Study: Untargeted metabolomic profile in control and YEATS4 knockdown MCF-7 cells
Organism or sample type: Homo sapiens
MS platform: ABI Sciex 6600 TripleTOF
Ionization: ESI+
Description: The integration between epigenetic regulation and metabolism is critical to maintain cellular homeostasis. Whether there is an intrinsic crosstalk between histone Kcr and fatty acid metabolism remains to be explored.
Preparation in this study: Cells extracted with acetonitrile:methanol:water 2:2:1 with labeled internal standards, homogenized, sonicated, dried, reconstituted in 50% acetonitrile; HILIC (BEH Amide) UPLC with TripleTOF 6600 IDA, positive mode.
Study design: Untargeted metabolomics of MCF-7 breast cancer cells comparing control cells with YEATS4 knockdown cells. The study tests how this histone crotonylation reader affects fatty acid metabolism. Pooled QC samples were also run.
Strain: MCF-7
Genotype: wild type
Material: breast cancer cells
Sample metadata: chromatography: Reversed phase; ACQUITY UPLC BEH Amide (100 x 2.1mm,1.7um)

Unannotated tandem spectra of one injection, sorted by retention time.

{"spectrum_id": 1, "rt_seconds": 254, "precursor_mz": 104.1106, "m_z": [104.111, 60.083, 59.075, 58.067, 45.037, 44.052], "i": [9, 100, 6, 75, 28, 32]}

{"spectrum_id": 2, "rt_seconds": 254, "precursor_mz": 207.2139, "m_z": [104.110, 60.082, 58.066], "i": [100, 18, 9]}

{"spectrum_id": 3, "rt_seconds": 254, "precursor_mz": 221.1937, "m_z": [104.110], "i": [100]}

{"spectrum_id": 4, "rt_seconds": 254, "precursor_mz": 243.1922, "m_z": [104.111], "i": [100]}

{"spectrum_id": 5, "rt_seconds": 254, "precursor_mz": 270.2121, "m_z": [104.111], "i": [100]}

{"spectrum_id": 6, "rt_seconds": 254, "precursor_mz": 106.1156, "m_z": [106.115, 91.052, 76.097, 71.092, 69.966, 67.892, 66.965, 62.092, 61.088, 60.084, 59.897, 59.073, 58.934, 58.066, 57.901, 56.971, 55.071, 51.930, 50.941, 49.975, 47.041, 46.039, 45.055, 44.053, 43.015, 42.035, 41.040, 40.055], "i": [34, 11, 11, 10, 10, 10, 10, 34, 34, 100, 10, 34, 10, 56, 10, 11, 10, 10, 10, 10, 56, 22, 45, 45, 11, 10, 11, 10]}

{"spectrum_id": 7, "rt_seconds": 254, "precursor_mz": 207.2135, "m_z": [104.111, 60.082], "i": [100, 5]}

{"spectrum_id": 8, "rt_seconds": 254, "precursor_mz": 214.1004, "m_z": [168.091, 111.006, 104.111, 101.013, 97.065, 86.099, 83.000, 69.073, 60.082, 44.052], "i": [10, 29, 100, 6, 6, 23, 18, 11, 6, 6]}

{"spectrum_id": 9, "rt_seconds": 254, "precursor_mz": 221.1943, "m_z": [104.110], "i": [100]}

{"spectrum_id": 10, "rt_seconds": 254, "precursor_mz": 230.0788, "m_z": [104.110, 98.978, 60.083, 54.987], "i": [100, 48, 4, 5]}

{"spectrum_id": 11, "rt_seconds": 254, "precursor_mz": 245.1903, "m_z": [104.110, 98.976], "i": [100, 10]}

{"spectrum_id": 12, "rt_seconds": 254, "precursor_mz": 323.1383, "m_z": [240.995, 240.045, 239.031, 238.031, 215.008, 210.044, 206.786, 196.984, 190.021, 177.029, 172.022, 171.066, 170.053, 166.089, 163.063, 162.069, 139.819, 138.057, 132.106, 120.081, 111.918, 104.110, 98.978, 95.052, 86.096, 74.011, 60.077, 56.968], "i": [41, 6, 6, 6, 6, 6, 6, 6, 6, 6, 6, 12, 6, 6, 6, 12, 6, 6, 12, 6, 6, 100, 12, 6, 19, 6, 6, 6]}

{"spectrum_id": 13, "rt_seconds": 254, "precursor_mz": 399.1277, "m_z": [399.126, 378.666, 342.057, 341.044, 322.156, 321.652, 313.144, 286.036, 280.221, 270.046, 268.032, 263.078, 261.776, 256.973, 240.986, 219.824, 210.024, 200.947, 164.924, 162.069, 157.888, 152.087, 136.061, 129.060, 105.060, 98.979, 69.005, 41.974], "i": [100, 9, 9, 9, 13, 9, 17, 56, 4, 9, 9, 4, 4, 4, 9, 4, 4, 4, 4, 9, 4, 4, 4, 9, 4, 4, 4, 4]}

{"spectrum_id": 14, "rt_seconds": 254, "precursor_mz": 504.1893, "m_z": [504.191, 445.112, 417.137, 413.142, 407.341, 403.117, 399.138, 398.933, 398.823, 391.095, 384.087, 373.203, 373.092, 357.115, 313.152, 304.050, 298.117, 286.031, 281.010, 230.240, 226.016, 199.241, 187.909, 156.004, 149.047, 93.886, 59.074, 43.066], "i": [100, 4, 4, 2, 2, 4, 6, 2, 2, 4, 2, 2, 2, 2, 2, 2, 2, 4, 2, 2, 2, 2, 2, 2, 2, 2, 2, 2]}

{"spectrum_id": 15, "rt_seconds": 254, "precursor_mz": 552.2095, "m_z": [552.211, 550.475, 522.050, 516.152, 512.315, 504.191, 492.168, 488.217, 487.152, 479.250, 477.255, 470.208, 453.404, 448.954, 447.100, 421.113, 411.995, 399.123, 340.084, 338.777, 324.132, 281.055, 252.308, 202.894, 196.905, 131.824, 120.851, 114.131], "i": [100, 10, 5, 5, 5, 33, 5, 10, 5, 5, 5, 19, 5, 5, 5, 10, 5, 5, 5, 5, 5, 5, 5, 5, 5, 5, 5, 5]}

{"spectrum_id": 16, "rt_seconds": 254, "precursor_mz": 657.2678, "m_z": [657.264, 592.220, 591.742, 552.204, 526.146, 524.438, 524.072, 507.152, 504.431, 492.100, 482.103, 470.220, 464.417, 441.130, 405.135, 387.363, 335.389, 332.958, 322.797, 176.071, 173.992, 165.121, 162.126, 140.070, 115.849, 94.904, 65.985, 61.030], "i": [100, 7, 7, 30, 15, 7, 7, 7, 7, 15, 7, 7, 7, 7, 7, 7, 7, 7, 7, 7, 7, 7, 7, 7, 7, 7, 7, 7]}

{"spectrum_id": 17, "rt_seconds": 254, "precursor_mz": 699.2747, "m_z": [667.715, 657.261, 654.130, 650.092, 640.052, 639.220, 637.260, 627.714, 589.587, 553.692, 540.618, 536.225, 458.542, 439.676, 439.092, 431.209, 367.068, 353.277, 348.740, 290.089, 211.033, 210.056, 176.073, 136.020, 134.127, 113.966, 82.899, 56.932], "i": [25, 100, 25, 25, 25, 25, 25, 25, 25, 25, 25, 25, 25, 25, 25, 25, 25, 25, 25, 25, 25, 25, 25, 50, 25, 25, 25, 25]}

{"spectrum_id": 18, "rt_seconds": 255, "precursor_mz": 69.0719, "m_z": [67.168, 66.274, 65.993, 63.102, 62.177, 60.178, 59.711, 59.588, 59.160, 58.726, 57.456, 55.590, 55.266, 54.866, 54.515, 54.369, 53.008, 48.044, 44.914, 41.934, 41.039], "i": [86, 86, 86, 86, 86, 86, 86, 86, 86, 86, 86, 100, 86, 86, 86, 86, 86, 86, 86, 86, 100]}

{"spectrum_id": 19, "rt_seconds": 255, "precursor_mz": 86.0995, "m_z": [70.067, 57.059, 56.050, 44.050, 43.043, 42.034, 41.039], "i": [19, 68, 75, 100, 5, 59, 43]}

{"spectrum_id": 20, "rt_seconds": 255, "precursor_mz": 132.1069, "m_z": [86.099, 69.072, 58.066, 57.059, 56.050, 45.034, 44.051, 41.041], "i": [80, 73, 6, 16, 8, 4, 100, 58]}

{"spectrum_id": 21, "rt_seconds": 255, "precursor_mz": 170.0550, "m_z": [137.165, 128.940, 126.022, 124.846, 124.088, 123.017, 121.091, 120.081, 118.054, 115.061, 113.012, 107.979, 104.068, 95.017, 94.075, 93.061, 92.060, 84.992, 82.981, 81.997, 71.960, 68.048, 58.051, 56.968, 56.047, 43.040, 42.031, 40.972], "i": [20, 17, 20, 17, 17, 17, 60, 20, 20, 40, 20, 40, 20, 20, 40, 40, 20, 40, 20, 20, 20, 20, 20, 100, 20, 17, 17, 20]}

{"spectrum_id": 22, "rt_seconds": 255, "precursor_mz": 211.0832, "m_z": [170.055, 140.042, 126.032, 124.048, 122.036, 112.925, 111.023, 109.004, 108.017, 100.991, 98.983, 97.994, 96.998, 95.015, 94.003, 86.098, 84.962, 83.977, 82.984, 82.001, 81.002, 78.987, 72.961, 71.946, 67.982, 56.966, 55.985, 40.972], "i": [9, 14, 9, 14, 14, 5, 5, 5, 14, 5, 9, 14, 9, 5, 5, 5, 9, 19, 9, 5, 5, 5, 9, 5, 5, 100, 5, 5]}

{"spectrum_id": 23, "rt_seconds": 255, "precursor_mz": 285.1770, "m_z": [267.162, 247.025, 239.164, 234.163, 230.255, 222.143, 198.100, 196.070, 182.092, 181.113, 180.799, 171.033, 170.053, 165.056, 156.088, 154.088, 153.064, 152.069, 110.084, 102.966, 98.979, 95.909, 93.984, 86.099, 81.993, 69.076, 58.067, 56.968], "i": [75, 25, 75, 25, 25, 25, 25, 25, 25, 21, 21, 25, 100, 25, 25, 50, 75, 25, 25, 25, 25, 25, 25, 75, 25, 50, 25, 25]}

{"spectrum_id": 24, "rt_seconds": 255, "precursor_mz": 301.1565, "m_z": [188.063, 179.058, 170.055, 153.026, 142.060, 140.045, 124.047, 108.016, 86.099, 83.979, 82.981, 72.962, 56.966], "i": [9, 4, 100, 13, 4, 8, 9, 6, 18, 4, 4, 5, 22]}

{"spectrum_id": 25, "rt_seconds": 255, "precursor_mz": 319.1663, "m_z": [301.147, 284.116, 283.139, 255.144, 221.030, 217.043, 205.065, 189.014, 188.065, 171.037, 170.053, 159.047, 157.012, 156.009, 153.026, 146.918, 144.036, 143.001, 142.055, 140.047, 132.113, 125.025, 124.050, 115.038, 86.099, 69.072, 63.893, 56.968], "i": [18, 12, 12, 12, 12, 12, 12, 12, 18, 12, 100, 6, 6, 6, 24, 6, 12, 6, 12, 18, 6, 12, 12, 12, 18, 6, 6, 12]}

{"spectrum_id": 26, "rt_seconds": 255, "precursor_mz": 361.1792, "m_z": [329.138, 320.131, 319.166, 301.155, 284.133, 283.136, 255.144, 248.085, 230.078, 213.051, 188.063, 170.055, 153.024, 140.047, 124.044, 116.008, 98.978, 86.100, 56.966], "i": [7, 36, 9, 89, 7, 5, 4, 4, 46, 5, 17, 100, 17, 4, 4, 4, 42, 7, 5]}

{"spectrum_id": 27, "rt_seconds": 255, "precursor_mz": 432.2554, "m_z": [391.106, 346.123, 337.125, 329.059, 320.131, 319.159, 312.076, 301.155, 301.021, 284.133, 283.146, 252.060, 230.078, 188.061, 170.055, 132.108, 98.976, 89.058, 72.959], "i": [4, 4, 4, 4, 6, 11, 6, 100, 4, 4, 4, 4, 11, 6, 22, 6, 11, 4, 6]}

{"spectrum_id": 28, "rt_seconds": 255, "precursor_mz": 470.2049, "m_z": [470.201, 414.148, 413.662, 413.134, 404.656, 357.120, 354.104, 348.097, 339.107, 337.130, 328.045, 301.147, 258.317, 256.018, 254.017, 252.060, 228.036, 226.016, 214.928, 193.997, 170.048, 140.921, 96.932, 93.087, 71.024, 59.041, 52.960, 44.900], "i": [100, 1, 1, 1, 1, 4, 1, 1, 2, 1, 2, 3, 1, 1, 1, 1, 1, 1, 1, 1, 1, 1, 1, 1, 1, 1, 1, 1]}

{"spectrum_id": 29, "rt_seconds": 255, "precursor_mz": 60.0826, "m_z": [45.061, 44.051, 43.031], "i": [9, 100, 6]}

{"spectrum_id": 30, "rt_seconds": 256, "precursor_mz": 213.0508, "m_z": [165.862, 164.800, 161.965, 160.027, 158.142, 157.163, 156.034, 154.939, 153.059, 152.047, 151.849, 150.035, 147.861, 144.035, 143.176, 135.054, 134.037, 130.843, 112.934, 98.976, 87.111, 86.962, 86.119, 83.979, 81.002, 69.896, 56.967, 40.975], "i": [29, 29, 29, 29, 29, 29, 29, 29, 29, 29, 29, 29, 29, 29, 29, 29, 33, 29, 33, 100, 29, 29, 29, 29, 29, 33, 33, 33]}

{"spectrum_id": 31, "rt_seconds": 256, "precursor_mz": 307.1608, "m_z": [301.150, 286.052, 243.028, 225.020, 200.154, 199.181, 198.955, 197.908, 196.001, 194.957, 194.855, 194.017, 192.797, 191.797, 189.138, 189.030, 188.061, 175.048, 170.057, 164.086, 163.011, 122.076, 108.958, 106.961, 98.978, 87.085, 86.104, 82.981], "i": [50, 50, 50, 50, 43, 43, 43, 43, 43, 43, 43, 43, 43, 43, 43, 43, 50, 100, 50, 100, 50, 100, 50, 50, 100, 50, 50, 50]}

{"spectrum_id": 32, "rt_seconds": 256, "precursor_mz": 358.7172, "m_z": [319.174, 318.012, 311.158, 301.155, 283.148, 258.069, 256.977, 221.848, 212.989, 211.012, 210.044, 200.053, 194.812, 188.885, 188.069, 171.033, 170.055, 162.065, 153.024, 140.078, 132.108, 128.002, 122.070, 98.983, 86.099, 78.880, 72.077, 69.074], "i": [13, 13, 19, 71, 13, 41, 13, 13, 6, 6, 6, 6, 6, 6, 13, 6, 100, 19, 13, 19, 19, 13, 6, 13, 35, 6, 6, 13]}

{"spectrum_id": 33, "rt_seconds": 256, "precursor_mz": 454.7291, "m_z": [454.728, 434.671, 422.932, 397.676, 395.174, 363.104, 347.144, 341.134, 334.241, 330.113, 324.129, 323.153, 301.152, 286.207, 258.080, 257.972, 188.061, 170.060, 154.090, 133.954, 128.010, 105.013, 62.899, 61.959, 61.046, 56.910, 52.082, 42.034], "i": [100, 100, 33, 33, 67, 33, 33, 33, 29, 29, 33, 33, 33, 33, 67, 33, 33, 33, 33, 33, 67, 33, 29, 29, 29, 33, 33, 33]}

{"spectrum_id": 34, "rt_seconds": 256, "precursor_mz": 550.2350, "m_z": [542.154, 524.126, 492.804, 490.212, 485.150, 484.689, 455.240, 454.722, 453.129, 450.082, 446.191, 443.136, 437.415, 430.127, 419.134, 413.994, 389.091, 358.170, 355.942, 355.088, 354.122, 326.377, 323.022, 224.032, 154.083, 98.990, 96.012, 50.072], "i": [25, 25, 25, 50, 25, 25, 25, 25, 25, 25, 50, 25, 25, 25, 100, 25, 25, 21, 21, 21, 21, 25, 25, 25, 25, 25, 25, 25]}

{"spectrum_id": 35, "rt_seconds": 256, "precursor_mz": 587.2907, "m_z": [587.295, 564.664, 556.774, 543.182, 505.201, 499.362, 496.048, 486.054, 474.235, 471.134, 466.788, 456.236, 455.240, 442.175, 427.467, 419.148, 373.664, 365.266, 354.874, 348.425, 325.089, 290.237, 271.029, 264.946, 258.078, 222.912, 123.008, 73.070], "i": [100, 18, 18, 18, 18, 18, 18, 37, 37, 18, 18, 55, 18, 18, 16, 18, 18, 18, 18, 18, 18, 18, 18, 18, 18, 18, 18, 18]}

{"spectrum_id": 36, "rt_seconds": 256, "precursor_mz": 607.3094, "m_z": [590.638, 587.305, 586.760, 580.036, 577.244, 576.717, 547.232, 544.503, 544.182, 506.333, 499.129, 489.251, 476.076, 464.717, 463.929, 463.158, 456.206, 415.090, 409.753, 335.831, 323.282, 289.206, 279.140, 274.103, 255.131, 245.037, 238.202, 232.932], "i": [50, 50, 50, 50, 100, 50, 50, 50, 50, 50, 50, 100, 50, 43, 43, 50, 50, 43, 43, 50, 50, 50, 50, 50, 50, 50, 50, 50]}

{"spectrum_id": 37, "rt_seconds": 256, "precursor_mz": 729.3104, "m_z": [666.661, 663.613, 633.636, 617.848, 607.308, 598.626, 598.224, 597.605, 564.204, 555.051, 533.586, 526.806, 509.582, 455.975, 422.022, 412.999, 411.986, 410.504, 311.929, 292.014, 280.150, 176.065, 165.944, 140.981, 140.068, 117.045, 83.095, 47.031], "i": [50, 50, 50, 50, 100, 50, 100, 50, 50, 50, 50, 50, 50, 50, 50, 50, 50, 50, 50, 50, 50, 50, 50, 100, 50, 50, 50, 50]}

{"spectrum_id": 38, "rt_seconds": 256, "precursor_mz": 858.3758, "m_z": [858.365, 727.272, 684.123, 663.667, 655.187, 621.458, 598.437, 598.145, 570.849, 566.148, 545.504, 532.074, 485.989, 484.274, 466.142, 462.302, 445.286, 392.054, 361.144, 336.027, 286.992, 285.276, 266.054, 265.912, 254.812, 241.028, 176.073, 69.950], "i": [17, 100, 9, 9, 9, 9, 9, 9, 9, 9, 9, 9, 9, 9, 9, 9, 9, 9, 9, 17, 9, 9, 9, 9, 9, 9, 17, 9]}

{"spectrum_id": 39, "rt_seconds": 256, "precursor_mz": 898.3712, "m_z": [838.252, 767.272, 750.166, 749.128, 739.252, 736.465, 736.148, 732.192, 727.234, 639.568, 639.063, 462.184, 319.297, 314.758, 267.811, 257.158, 256.315, 255.915, 253.300, 228.085, 225.855, 218.199, 209.078, 181.197, 180.061, 176.804, 175.812, 128.873], "i": [67, 100, 33, 33, 33, 33, 33, 33, 100, 33, 33, 33, 33, 33, 33, 33, 33, 33, 33, 33, 33, 33, 33, 33, 33, 33, 33, 67]}

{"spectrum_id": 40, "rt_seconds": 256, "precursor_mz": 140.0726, "m_z": [118.088, 98.978, 96.078, 71.953, 59.074, 58.066, 56.966, 54.986], "i": [6, 100, 5, 53, 15, 85, 10, 71]}

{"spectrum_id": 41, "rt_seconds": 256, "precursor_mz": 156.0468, "m_z": [134.880, 119.075, 118.065, 114.066, 112.927, 112.044, 110.072, 104.048, 103.055, 98.978, 95.038, 93.047, 92.047, 83.068, 82.077, 81.044, 72.940, 71.954, 63.027, 57.996, 56.965, 56.028, 54.984, 52.056, 45.905, 44.964, 43.953, 43.058], "i": [9, 19, 9, 8, 8, 9, 100, 8, 8, 65, 9, 9, 8, 9, 19, 9, 9, 37, 9, 8, 28, 9, 9, 9, 8, 8, 8, 8]}

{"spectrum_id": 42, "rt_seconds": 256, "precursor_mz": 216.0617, "m_z": [173.005, 172.071, 118.095, 112.994, 100.078, 98.978, 86.099, 85.002, 58.067, 54.990], "i": [7, 15, 7, 7, 11, 100, 7, 7, 11, 7]}

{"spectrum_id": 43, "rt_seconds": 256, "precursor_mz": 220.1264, "m_z": [184.100, 142.088, 124.078, 116.038, 113.064, 103.077, 98.026, 96.083, 95.051, 90.057, 86.098, 85.065, 83.050, 74.026, 73.028, 72.046, 70.029, 69.072, 67.055, 59.050, 57.070, 45.033, 43.019, 41.040], "i": [7, 14, 51, 5, 10, 8, 56, 9, 18, 100, 4, 30, 4, 5, 10, 62, 28, 11, 23, 13, 16, 7, 33, 7]}

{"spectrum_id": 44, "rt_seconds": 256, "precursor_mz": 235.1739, "m_z": [124.080, 118.089, 103.080, 98.026, 90.057, 85.071, 72.046, 70.030, 69.072, 59.074, 58.067, 56.966], "i": [10, 100, 7, 9, 29, 4, 19, 4, 4, 6, 4, 4]}

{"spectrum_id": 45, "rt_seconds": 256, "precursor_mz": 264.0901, "m_z": [216.066, 204.042, 190.022, 186.028, 176.043, 166.030, 160.046, 159.017, 158.029, 153.992, 148.997, 147.018, 144.998, 144.026, 137.906, 134.021, 133.100, 130.122, 118.092, 102.970, 98.975, 87.047, 85.064, 83.975, 82.002, 72.960, 67.984, 56.966], "i": [19, 39, 49, 67, 49, 10, 19, 10, 10, 10, 10, 67, 19, 10, 10, 19, 10, 10, 29, 29, 49, 10, 10, 10, 10, 10, 100, 29]}

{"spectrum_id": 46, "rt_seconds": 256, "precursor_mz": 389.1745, "m_z": [276.086, 258.071, 240.066, 210.048, 200.067, 128.005], "i": [6, 100, 7, 6, 11, 9]}

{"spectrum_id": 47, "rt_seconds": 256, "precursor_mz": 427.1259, "m_z": [409.132, 397.112, 379.090, 367.862, 351.087, 342.074, 328.042, 325.051, 324.091, 296.081, 287.004, 258.073, 256.065, 254.001, 250.087, 240.060, 226.993, 222.053, 214.956, 193.115, 189.138, 172.010, 144.114, 128.002, 105.116, 104.114, 55.985, 48.969], "i": [26, 26, 51, 26, 13, 13, 74, 26, 13, 13, 13, 100, 26, 13, 13, 13, 13, 13, 13, 13, 13, 13, 13, 26, 13, 13, 13, 13]}

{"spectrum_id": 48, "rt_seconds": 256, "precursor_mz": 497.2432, "m_z": [479.224, 461.230, 360.167, 350.190, 332.176, 314.167, 277.122, 259.115, 258.868, 256.975, 252.949, 231.100, 221.120, 214.940, 203.116, 189.221, 186.098, 185.097, 184.952, 154.921, 148.073, 146.816, 133.165, 132.109, 120.083, 104.111, 81.064, 74.061], "i": [56, 31, 20, 20, 31, 20, 31, 100, 10, 41, 10, 20, 41, 10, 20, 10, 10, 20, 10, 10, 10, 10, 10, 10, 68, 10, 10, 20]}

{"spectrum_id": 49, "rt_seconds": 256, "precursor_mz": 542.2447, "m_z": [497.187, 482.164, 477.107, 476.656, 470.292, 463.191, 429.151, 425.081, 412.134, 411.145, 400.179, 396.661, 379.670, 374.034, 363.112, 360.167, 353.892, 332.158, 322.903, 304.105, 293.309, 290.227, 280.016, 271.816, 259.117, 241.864, 207.981, 120.091], "i": [4, 4, 4, 4, 4, 4, 9, 4, 4, 100, 4, 4, 4, 4, 9, 4, 4, 4, 4, 4, 4, 4, 4, 4, 4, 4, 4, 4]}

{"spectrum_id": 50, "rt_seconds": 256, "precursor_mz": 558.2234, "m_z": [558.217, 445.138, 427.118], "i": [15, 5, 100]}

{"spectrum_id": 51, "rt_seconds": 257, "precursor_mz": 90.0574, "m_z": [84.934, 80.969, 75.932, 74.918, 73.051, 72.083, 71.025, 70.084, 66.075, 64.032, 63.041, 60.889, 59.011, 56.050, 55.893, 53.022, 47.912, 46.060, 45.036, 44.053, 43.032], "i": [50, 43, 43, 43, 43, 43, 43, 43, 43, 43, 43, 43, 43, 43, 43, 43, 43, 43, 43, 100, 50]}
